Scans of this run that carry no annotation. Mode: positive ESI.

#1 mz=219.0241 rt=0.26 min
Product m/z	abundance
90.977	4
98.980	12
121.016	7
125.982	6
129.101	5
134.021	5
135.977	5
136.938	9
143.003	5
147.109	6
149.988	8
150.014	4
158.997	8
161.029	6
177.011	7
186.025	7
190.043	7
219.024	100

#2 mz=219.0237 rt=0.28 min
Product m/z	abundance
84.078	2
90.973	1
98.973	2
104.107	15
140.996	2
143.017	2
147.071	2
147.107	2
149.993	9
151.946	1
174.009	2
177.049	2
182.039	3
203.009	1
205.943	2
219.024	100

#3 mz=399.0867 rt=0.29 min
Product m/z	abundance
149.987	4
150.002	3
151.996	3
160.032	6
189.013	3
192.024	4
203.049	14
217.066	19
217.979	6
218.981	4
219.024	100
220.026	10
220.063	15
220.943	3
221.017	11
230.988	4
244.009	4
250.020	4
251.067	5
274.103	4
308.124	3
397.064	4

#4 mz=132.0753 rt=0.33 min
Product m/z	abundance
86.095	1
90.054	13
114.089	4
115.048	1
115.091	1
132.075	100

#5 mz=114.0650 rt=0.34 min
Product m/z	abundance
95.023	7
114.067	100

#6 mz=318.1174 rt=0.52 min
Product m/z	abundance
84.079	5
119.049	7
123.043	7
129.101	5
130.084	3
132.100	5
136.074	25
137.044	100
143.115	4
147.041	3
165.052	30
166.056	3
169.100	3
174.988	4
182.077	59
183.083	11
189.119	7
190.072	3
242.183	4
275.003	5
301.137	3
316.216	4

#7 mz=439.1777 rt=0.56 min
Product m/z	abundance
86.096	17
132.100	85
133.102	3
153.038	3
231.083	100
232.087	10
233.146	3

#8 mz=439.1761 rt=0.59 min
Product m/z	abundance
86.097	14
132.100	54
133.103	5
231.082	100
232.083	10

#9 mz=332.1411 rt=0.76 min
Product m/z	abundance
84.044	72
129.103	74
141.032	45
170.951	47
173.127	97
181.056	46
197.118	47
201.123	67
204.981	53
209.071	47
229.098	43
229.131	43
235.091	63
243.213	47
272.112	46
287.241	49
293.028	47
313.152	61
313.324	49
316.152	49
330.144	68
330.166	100

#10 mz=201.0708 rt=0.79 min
Product m/z	abundance
86.098	24
98.975	14
114.053	9
125.094	10
129.102	7
137.056	9
156.100	8
162.016	7
172.099	10
173.091	9
175.117	13
177.000	8
177.027	8
177.975	16
178.960	9
179.119	7
184.059	8
185.032	11
191.020	7
195.010	25
196.036	8
201.071	100

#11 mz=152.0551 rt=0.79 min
Product m/z	abundance
90.062	12
127.032	13
135.028	10
136.015	8
146.025	8
146.998	12
152.053	100

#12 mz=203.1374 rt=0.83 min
Product m/z	abundance
86.096	100
87.102	5
98.976	5
110.066	4
118.943	5
126.050	15
127.020	4
132.956	6
138.052	8
142.046	6
144.068	16
155.973	5
156.974	4
160.956	4
161.009	5
169.071	6
173.983	11
175.119	13
183.092	5
185.077	4
186.074	20
203.135	74

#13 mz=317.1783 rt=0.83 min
Product m/z	abundance
95.086	47
116.070	100
117.053	49
129.100	74
133.061	83
138.049	51
153.019	49
171.841	49
191.094	50
201.082	75
204.086	62
237.160	69
253.079	53
264.084	50
270.110	49
279.107	49
283.206	58
301.054	51
301.155	49
315.101	81
315.160	82
317.176	99

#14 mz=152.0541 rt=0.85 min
Product m/z	abundance
128.042	13
130.959	13
132.953	14
135.062	24
136.040	11
148.857	16
152.057	100

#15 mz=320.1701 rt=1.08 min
Product m/z	abundance
102.055	8
116.070	18
128.042	7
152.044	7
167.100	11
175.107	8
187.073	16
213.090	9
216.095	8
229.118	17
233.125	8
241.027	10
254.076	7
256.127	10
261.128	23
272.035	10
275.066	8
276.060	8
301.075	11
318.173	10
318.216	10
320.172	100

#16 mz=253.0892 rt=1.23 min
Product m/z	abundance
88.073	3
99.044	3
119.033	3
130.082	3
133.975	3
136.060	62
137.043	100
138.043	5
146.936	3
149.069	3
153.971	3
166.982	3
171.143	3
179.139	3
181.123	4
191.072	4
197.126	3
216.031	3
225.011	3

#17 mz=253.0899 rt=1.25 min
Product m/z	abundance
83.953	3
88.115	4
111.117	3
118.064	9
130.050	8
136.059	13
137.045	100
138.047	9
145.011	3
145.057	4
147.038	3
175.028	4
180.045	4
201.122	3
219.056	3
238.094	3
244.124	3

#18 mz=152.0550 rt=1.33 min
Product m/z	abundance
99.975	5
108.954	4
109.988	5
126.089	7
128.013	7
130.997	6
131.116	4
132.957	3
135.028	30
136.012	5
139.035	9
148.970	5
152.056	100

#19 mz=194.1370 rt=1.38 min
Product m/z	abundance
84.079	46
86.095	100
87.095	34
116.954	18
129.099	56
132.956	36
135.042	19
140.954	17
147.112	32
148.970	20
148.992	32
153.983	22
155.974	17
157.076	23
158.998	22
164.983	35
174.972	22
181.082	19
183.117	21
186.111	34
192.080	35
194.138	81

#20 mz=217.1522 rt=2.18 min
Product m/z	abundance
86.096	100
104.068	8
107.045	5
129.100	6
132.959	5
141.057	7
150.965	12
160.078	7
164.113	6
173.002	5
173.984	7
181.095	8
182.070	6
185.067	4
188.084	7
196.147	12
198.021	5
206.049	6
210.002	8
213.770	10
215.064	5
217.156	57

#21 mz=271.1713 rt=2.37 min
Product m/z	abundance
107.048	20
112.109	8
135.079	6
150.067	12
155.117	10
165.089	22
179.106	7
180.109	5
189.128	13
191.069	100
191.142	9
192.072	22
193.123	8
206.116	7
229.202	15
230.202	5
233.151	14
234.155	5
251.164	13
252.163	15
269.173	43
271.172	27

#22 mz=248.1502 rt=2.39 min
Product m/z	abundance
84.079	4
112.113	9
119.046	5
120.056	4
120.079	7
129.137	7
155.116	35
156.121	5
181.063	4
182.070	5
197.097	4
207.073	4
210.064	5
211.076	6
225.089	100
226.092	26
227.147	7
229.199	35
230.205	8
239.103	4
240.139	4
248.150	96

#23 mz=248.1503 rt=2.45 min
Product m/z	abundance
91.055	3
112.094	2
112.113	5
113.070	3
119.046	5
120.056	4
131.047	3
155.117	20
182.070	2
197.092	2
210.066	5
212.174	3
213.180	3
225.089	60
226.090	14
227.146	2
229.157	3
229.200	28
230.204	7
234.148	2
240.142	3
248.152	100

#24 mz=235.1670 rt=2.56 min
Product m/z	abundance
86.088	9
96.090	7
107.044	11
129.091	8
132.084	8
133.099	7
135.120	19
138.099	7
146.105	10
156.079	8
159.115	8
171.112	7
173.134	8
175.148	14
184.106	11
188.075	20
198.054	9
204.085	8
205.138	10
213.113	12
216.070	12
235.169	100

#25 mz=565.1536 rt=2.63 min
Product m/z	abundance
147.075	14
177.057	15
295.047	17
301.152	14
321.079	15
337.069	13
379.081	29
391.078	31
403.080	12
409.091	26
411.098	12
427.101	25
481.113	13
499.110	19
511.125	34
529.132	29
547.136	18
547.184	12
562.279	18
562.325	20
563.244	26
565.156	100

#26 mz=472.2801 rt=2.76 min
Product m/z	abundance
84.083	11
86.095	23
129.101	25
136.070	10
173.127	15
187.106	13
201.117	23
206.112	20
236.127	12
237.131	11
255.100	11
277.192	11
294.216	10
439.208	10
450.878	11
453.256	11
455.258	13
470.188	11
470.212	14
470.251	18
470.297	12
472.279	100

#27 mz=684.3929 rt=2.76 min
Product m/z	abundance
86.096	17
120.077	25
129.101	27
185.161	17
199.106	35
201.118	18
211.143	23
215.139	26
225.128	13
227.101	76
244.095	15
246.146	26
329.124	13
439.204	13
455.202	12
472.235	100
473.244	34
681.243	16
681.334	32
682.238	15
682.349	15
684.392	92

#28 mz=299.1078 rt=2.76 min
Product m/z	abundance
93.041	9
94.030	10
117.068	10
124.036	8
150.056	8
151.121	9
161.090	9
166.124	9
180.096	12
184.078	9
184.122	9
207.211	9
223.110	10
251.078	9
258.077	10
262.152	9
262.764	11
275.054	9
275.160	13
287.754	9
297.172	11
299.104	100

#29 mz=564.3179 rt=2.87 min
Product m/z	abundance
84.079	29
86.096	67
96.044	22
129.104	52
130.085	25
136.072	25
147.076	36
169.132	23
213.123	31
215.141	22
284.165	27
330.133	34
452.682	20
553.228	20
553.494	21
561.266	44
561.324	36
561.734	20
561.783	37
562.199	21
562.301	55
564.318	100

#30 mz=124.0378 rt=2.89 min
Product m/z	abundance
79.055	6
84.958	4
96.041	7
113.036	5
113.961	9
124.038	100

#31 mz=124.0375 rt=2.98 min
Product m/z	abundance
80.050	11
102.949	5
113.959	3
124.037	100

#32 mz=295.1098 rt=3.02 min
Product m/z	abundance
102.036	47
120.081	100
121.087	24
129.101	30
134.998	25
145.030	25
148.010	23
149.080	22
153.104	22
155.027	20
164.071	22
166.086	64
188.097	25
189.129	25
212.035	22
216.069	21
240.158	23
246.087	22
249.105	25
251.051	25
277.081	30
278.131	22

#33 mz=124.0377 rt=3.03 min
Product m/z	abundance
78.036	4
79.056	3
90.020	4
99.949	4
110.014	7
113.961	4
114.023	9
124.038	100

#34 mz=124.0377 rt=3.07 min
Product m/z	abundance
81.052	7
84.962	5
99.950	7
106.029	6
112.038	8
117.073	5
124.038	100

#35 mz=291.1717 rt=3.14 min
Product m/z	abundance
84.079	37
86.096	97
98.133	54
104.049	37
119.083	54
135.079	41
145.019	41
178.086	47
184.170	37
186.102	34
187.021	39
202.110	33
213.065	58
217.129	34
225.060	34
229.112	48
230.153	84
248.175	39
255.154	61
273.180	81
276.116	48
291.176	100

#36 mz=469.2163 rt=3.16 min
Product m/z	abundance
86.095	30
98.096	20
120.078	38
121.081	13
125.069	14
129.104	17
130.066	20
147.110	26
157.092	15
187.096	13
211.107	17
217.131	18
244.126	14
288.146	16
293.208	15
398.166	14
431.077	13
446.212	19
452.196	16
461.208	24
467.150	18
469.212	100

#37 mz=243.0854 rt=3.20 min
Product m/z	abundance
109.966	11
113.035	8
118.060	11
137.093	14
147.077	9
165.088	14
173.026	8
175.114	11
176.122	11
187.046	8
189.033	7
198.067	8
200.032	7
207.097	12
216.075	10
217.090	7
221.026	9
225.111	8
232.091	8
236.111	9
238.128	9
243.084	100

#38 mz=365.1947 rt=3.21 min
Product m/z	abundance
98.856	32
120.082	34
129.099	26
132.099	29
166.077	26
166.126	29
171.111	29
183.117	50
239.174	44
254.101	43
271.170	79
283.168	29
301.173	100
302.157	30
329.191	29
330.163	36
347.174	44
349.156	35
354.693	33
363.140	34
363.184	51
365.193	93

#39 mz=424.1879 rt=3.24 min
Product m/z	abundance
84.079	10
86.097	23
116.071	5
120.078	7
124.074	11
143.078	11
171.078	5
180.099	100
181.101	13
191.082	5
193.080	5
201.126	5
211.046	6
214.088	8
251.139	6
303.171	61
304.169	25
331.192	7
376.163	6
384.188	6
422.127	5
422.219	5

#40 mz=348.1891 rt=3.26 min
Product m/z	abundance
86.095	21
89.059	17
120.083	18
121.030	17
159.110	23
173.130	21
217.120	18
225.108	16
268.181	28
272.183	17
286.132	20
286.199	29
287.200	21
304.191	20
304.212	17
307.103	22
322.139	19
329.167	16
340.181	19
346.193	17
346.230	26
348.189	100

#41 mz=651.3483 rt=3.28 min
Product m/z	abundance
86.097	48
171.108	26
180.109	29
266.113	27
301.059	26
331.086	29
369.182	100
499.817	28
557.534	27
564.324	47
598.844	62
599.337	86
645.223	37
645.342	53
645.687	41
648.249	29
648.322	42
648.367	30
648.960	26
649.326	61
649.380	29
651.348	62

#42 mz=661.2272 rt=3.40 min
Product m/z	abundance
86.095	7
120.079	11
129.101	9
183.078	5
187.105	5
199.104	5
209.081	6
221.093	5
225.088	13
249.090	10
253.084	6
267.099	48
268.102	6
285.110	6
295.094	100
296.096	25
313.104	66
314.108	14
331.117	22
332.122	6
658.339	6
659.311	9

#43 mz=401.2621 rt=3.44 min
Product m/z	abundance
89.060	75
133.082	69
175.062	18
177.056	18
177.109	22
194.109	15
199.089	17
201.119	25
210.108	21
221.140	31
239.143	17
243.137	16
265.147	20
265.174	17
336.125	15
357.194	17
384.236	100
384.730	15
395.229	29
399.082	17
399.140	16
399.258	20

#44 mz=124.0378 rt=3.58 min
Product m/z	abundance
80.049	7
81.070	8
95.034	9
100.942	7
105.035	7
113.945	5
124.038	100

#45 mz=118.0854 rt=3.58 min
Product m/z	abundance
108.007	4
118.085	100

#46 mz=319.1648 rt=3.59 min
Product m/z	abundance
136.074	18
148.074	89
149.076	29
161.133	12
166.085	100
167.092	15
169.085	13
176.068	17
194.077	67
195.079	27
202.113	17
215.060	13
259.150	12
262.125	13
272.160	12
273.154	27
291.137	21
291.175	28
298.113	11
299.135	12
301.153	80
319.168	60

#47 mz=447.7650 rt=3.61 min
Product m/z	abundance
89.060	84
119.050	25
126.083	22
133.083	69
134.087	22
143.116	36
144.078	42
221.139	47
243.148	23
254.134	26
265.165	23
276.119	22
276.167	32
428.257	63
432.873	30
436.771	63
437.278	29
439.258	100
439.763	26
445.215	30
445.288	30
446.244	25

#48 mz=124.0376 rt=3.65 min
Product m/z	abundance
82.999	3
95.057	3
108.953	5
124.037	100

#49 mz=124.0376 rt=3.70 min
Product m/z	abundance
99.945	6
101.948	5
113.965	12
124.038	100

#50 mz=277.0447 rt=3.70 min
Product m/z	abundance
84.080	12
91.055	13
125.001	12
133.085	10
136.070	16
139.094	9
141.132	10
143.094	14
155.085	10
163.112	11
168.072	14
174.140	10
175.053	14
176.999	10
179.149	15
188.090	9
195.103	14
213.922	10
222.104	10
255.064	17
274.082	16
277.045	100

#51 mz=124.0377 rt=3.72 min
Product m/z	abundance
78.035	4
105.069	5
116.971	3
124.038	100

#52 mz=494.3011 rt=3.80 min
Product m/z	abundance
80.054	10
86.097	4
87.043	4
89.059	74
102.067	15
113.058	4
124.080	7
131.070	5
133.085	100
134.090	9
146.092	7
155.096	22
164.102	6
168.105	12
175.097	4
177.110	69
199.124	29
221.137	42
243.148	15
265.163	22
309.183	6
494.303	15

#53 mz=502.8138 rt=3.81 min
Product m/z	abundance
89.059	77
124.078	6
133.084	100
134.088	5
144.074	7
155.096	11
166.088	7
175.093	5
177.110	68
178.115	5
188.100	13
199.124	21
210.114	14
221.138	39
232.125	9
243.150	18
254.145	6
265.163	16
309.188	8
494.301	34
494.800	20
502.814	34

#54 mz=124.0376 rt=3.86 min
Product m/z	abundance
80.050	3
84.053	5
106.028	5
113.952	8
124.037	100

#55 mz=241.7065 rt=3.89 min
Product m/z	abundance
93.057	33
97.096	36
98.975	97
112.068	37
130.086	34
131.085	32
134.085	38
134.988	37
139.883	39
143.079	38
153.019	42
171.120	63
179.144	34
187.159	76
191.149	43
196.040	36
214.066	39
218.985	55
219.124	34
222.116	39
222.149	36
233.192	100

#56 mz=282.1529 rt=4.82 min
Product m/z	abundance
97.064	44
117.066	52
120.085	77
128.064	44
135.042	46
159.119	46
169.064	44
197.064	71
198.075	52
216.104	56
225.048	56
232.993	54
236.173	48
237.045	52
241.123	100
243.115	42
251.130	73
252.136	54
253.042	73
266.209	58
267.106	52
273.174	48

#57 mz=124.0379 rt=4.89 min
Product m/z	abundance
123.054	51
123.091	4
124.038	100
124.086	11
124.119	2

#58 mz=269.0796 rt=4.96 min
Product m/z	abundance
95.082	44
135.075	24
137.061	34
141.023	30
154.138	64
163.040	77
169.062	34
195.019	34
197.056	41
199.073	39
201.051	23
214.092	29
221.127	29
225.057	29
225.990	36
230.046	33
251.166	24
253.054	50
253.135	41
254.048	100

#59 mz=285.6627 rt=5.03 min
Product m/z	abundance
107.084	8
153.073	8
159.120	8
178.089	8
182.092	8
187.087	8
197.108	10
200.113	11
206.112	34
215.117	53
224.123	100
233.128	69
242.134	58
245.135	11
251.139	53
260.144	53
261.150	12
262.864	11
263.143	15
269.100	8
272.155	47
274.155	21

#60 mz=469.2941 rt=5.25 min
Product m/z	abundance
159.113	8
337.253	5
355.262	20
373.274	7
411.220	9
412.222	5
419.265	8
429.229	28
430.229	9
431.278	13
437.271	40
437.776	21
438.275	6
446.279	100
446.782	61
447.243	77
448.244	15
448.779	18
449.283	5
457.787	12
458.281	5
465.252	10

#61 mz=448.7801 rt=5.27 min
Product m/z	abundance
130.061	7
159.117	29
177.044	8
210.153	7
329.176	9
355.251	9
356.256	11
373.269	22
393.209	7
405.431	11
406.678	11
411.213	10
429.232	55
432.322	8
437.273	56
437.776	19
446.221	8
446.280	100
446.324	8
446.783	59
447.241	62
447.274	47

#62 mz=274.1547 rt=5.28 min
Product m/z	abundance
91.052	25
131.971	27
163.100	34
163.147	36
176.072	28
195.134	30
199.091	29
203.866	25
215.117	61
223.112	24
224.124	76
224.844	29
231.070	25
236.126	31
239.179	29
253.847	33
255.155	43
256.162	52
260.146	25
262.783	31
264.129	29
272.155	100

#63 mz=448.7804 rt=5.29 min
Product m/z	abundance
161.135	40
177.126	22
179.174	16
251.162	17
255.173	15
355.267	18
373.275	17
383.750	19
392.250	17
411.222	18
428.772	16
429.227	18
430.231	22
431.257	22
437.268	67
437.767	26
440.459	17
443.252	18
446.229	26
446.278	100
446.792	26
447.242	72

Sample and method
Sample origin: Mus musculus
Instrument: maXis
Preparation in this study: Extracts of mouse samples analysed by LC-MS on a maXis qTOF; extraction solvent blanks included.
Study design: Mouse liver samples from models of steatohepatitis progressing to hepatocellular carcinoma (MUP-uPA diet model and STAM model) with different immune-deficient genotypes. Metabolomics compares genotypes against wild type.
Study: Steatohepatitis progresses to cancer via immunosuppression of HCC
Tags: HCC, NAFLD, NASH
MassIVE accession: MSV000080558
